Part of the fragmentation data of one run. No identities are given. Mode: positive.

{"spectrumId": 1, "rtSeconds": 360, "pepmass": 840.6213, "masses": [184.0726, 645.4835, 782.5685, 828.5498, 840.6188], "heights": [13, 2, 100, 7, 20]}

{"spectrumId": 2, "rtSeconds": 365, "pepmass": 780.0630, "masses": [184.0730, 596.4717, 597.4746, 639.5341, 720.4645, 721.4677, 744.5528, 778.0534], "heights": [100, 11, 6, 3, 10, 7, 32, 3]}

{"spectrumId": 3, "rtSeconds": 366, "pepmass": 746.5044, "masses": [124.9993, 184.0732, 185.0756, 186.0769, 385.2732, 711.5767, 729.5187, 729.5891], "heights": [3, 90, 6, 3, 3, 2, 3, 100]}

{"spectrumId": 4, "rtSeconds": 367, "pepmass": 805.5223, "masses": [184.0734, 622.4887, 746.4812, 782.5710, 794.5691, 803.9949], "heights": [100, 9, 11, 4, 66, 2]}

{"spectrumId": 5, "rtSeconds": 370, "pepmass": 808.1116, "masses": [86.0974, 125.0000, 184.0733, 185.0761, 186.0777, 770.5685, 804.9875, 805.9875], "heights": [2, 5, 100, 28, 7, 2, 3, 5]}

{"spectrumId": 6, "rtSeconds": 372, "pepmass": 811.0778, "masses": [124.9992, 184.0732, 185.0764, 186.0777, 187.0803], "heights": [3, 100, 31, 23, 4]}

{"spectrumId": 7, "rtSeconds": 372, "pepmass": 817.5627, "masses": [184.0727, 185.0756, 645.4870, 759.5791, 769.4704, 782.5705, 783.5717, 784.5797, 806.5668, 807.5698, 808.5794, 809.5806, 810.5849, 811.5912], "heights": [59, 10, 10, 7, 13, 5, 6, 5, 67, 18, 10, 16, 100, 87]}

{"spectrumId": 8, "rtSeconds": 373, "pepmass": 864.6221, "masses": [184.0726, 769.4735, 806.5688, 807.5709, 810.5843, 811.5941, 817.5929, 828.5483, 829.5587, 864.6213], "heights": [15, 3, 100, 3, 3, 2, 11, 10, 3, 17]}

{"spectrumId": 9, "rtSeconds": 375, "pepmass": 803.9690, "masses": [124.9997, 184.0726, 185.0734, 478.3294, 496.3367, 526.3285, 599.5067, 621.4832, 745.4772, 758.5665, 759.5700, 782.5650, 783.5684, 784.5745], "heights": [6, 100, 3, 2, 5, 3, 3, 18, 16, 26, 4, 77, 20, 8]}

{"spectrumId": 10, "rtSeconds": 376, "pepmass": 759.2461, "masses": [86.0974, 124.9994, 184.0725, 184.8504, 184.8630, 184.9596, 185.0746, 496.3364, 497.3402, 756.1368, 757.1397], "heights": [4, 8, 100, 3, 3, 6, 23, 3, 2, 2, 11]}

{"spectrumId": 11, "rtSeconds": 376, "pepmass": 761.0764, "masses": [124.9994, 184.0730, 185.0759, 186.0770, 759.5693], "heights": [3, 100, 26, 11, 9]}

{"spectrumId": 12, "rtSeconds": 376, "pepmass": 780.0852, "masses": [125.0007, 184.0728, 185.0759, 186.0767, 597.4841, 721.4761, 758.5663, 759.5687, 760.5732, 761.5750], "heights": [2, 95, 23, 11, 4, 5, 33, 51, 100, 80]}

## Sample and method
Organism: Mus musculus
Material: plasma
Time: 10 months
Treatment: maternal Western high-fat diet, no BPA
Dataset: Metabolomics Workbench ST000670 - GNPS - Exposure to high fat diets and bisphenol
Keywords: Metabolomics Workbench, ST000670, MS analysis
